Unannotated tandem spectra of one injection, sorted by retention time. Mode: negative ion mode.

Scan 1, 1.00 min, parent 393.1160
241.074 999
59.013 213
80.920 131
375.035 131
78.923 105
198.066 79
96.957 53
129.054 53
221.159 53
236.104 53
271.077 53
41.998 26
61.986 26
79.956 26

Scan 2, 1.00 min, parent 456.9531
353.046 999
375.022 176
355.042 119
354.058 64
100.933 29
351.938 29
241.074 22
78.918 15
80.914 15
83.051 15
165.891 15
165.896 15
354.018 15
372.067 15

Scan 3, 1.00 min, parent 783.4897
687.540 999
353.040 722
354.047 264
687.574 264
689.535 264
688.536 176
783.498 176
78.922 88
78.958 88
165.893 88
354.060 88
457.932 88
688.550 88

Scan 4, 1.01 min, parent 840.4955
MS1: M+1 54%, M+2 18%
744.550 999
840.487 299
80.915 122
745.551 122
766.522 122
281.256 73
687.515 73
687.555 73
746.529 73
255.226 49
480.290 49
767.533 49
790.531 49
303.233 24

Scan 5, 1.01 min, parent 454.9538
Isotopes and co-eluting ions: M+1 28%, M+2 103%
353.046 999
375.024 120
354.060 119
351.031 64
351.050 25
93.032 15
236.100 15
351.932 15
371.057 15
376.029 15
78.919 10
80.914 10
99.926 10
146.960 10

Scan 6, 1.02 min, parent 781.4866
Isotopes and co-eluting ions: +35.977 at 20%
687.533 999
685.508 134
781.498 134
353.043 100
730.564 100
731.556 100
80.915 67
375.027 67
685.365 67
685.479 67
685.538 67
688.462 67
688.532 67
731.529 67

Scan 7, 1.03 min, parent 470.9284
353.048 999
221.157 93
78.917 70
163.895 70
391.001 70
80.916 47
99.935 47
180.832 47
180.844 47
182.829 47
192.045 47
354.034 47
59.015 23
79.959 23

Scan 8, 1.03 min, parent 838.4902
744.550 999
742.530 300
838.488 223
78.919 85
353.051 64
80.911 43
80.918 43
253.216 43
255.228 43
281.246 43
743.522 43
743.572 43
745.520 43
764.512 43

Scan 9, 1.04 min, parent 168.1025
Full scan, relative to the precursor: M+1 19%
78.919 999
52.022 92
97.929 92

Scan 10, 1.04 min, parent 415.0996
353.046 999
93.037 73
195.044 55
273.082 55
289.088 55
271.075 44
354.052 44
79.956 33
80.963 33
272.073 33
59.016 22
80.915 22
181.065 22
245.026 22

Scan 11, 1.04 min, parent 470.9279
353.054 999
78.922 119
390.987 119
165.894 60
182.824 60
195.038 60
221.157 60
236.115 60
271.071 60
391.001 60

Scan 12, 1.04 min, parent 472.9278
353.040 999
371.059 889
163.897 123
182.828 123
354.052 123
129.051 82
165.891 82
293.174 82
354.034 82
355.053 82
372.051 82
78.916 41
80.914 41
115.039 41

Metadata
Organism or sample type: Homo sapiens
Instrument: ABI Sciex 6600 TripleTOF
Preparation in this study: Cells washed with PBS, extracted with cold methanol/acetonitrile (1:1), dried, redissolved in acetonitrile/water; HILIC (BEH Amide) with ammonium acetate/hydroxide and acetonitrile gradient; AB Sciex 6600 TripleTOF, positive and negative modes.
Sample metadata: strain: PLC/PRF/5 (PLC) hepatocellular carcinoma cell line; material: Cultured cells; genotype: wild type; chromatography: HILIC; ACQUITY UPLC BEH Amide (100 x 2.1mm,1.7um)
Data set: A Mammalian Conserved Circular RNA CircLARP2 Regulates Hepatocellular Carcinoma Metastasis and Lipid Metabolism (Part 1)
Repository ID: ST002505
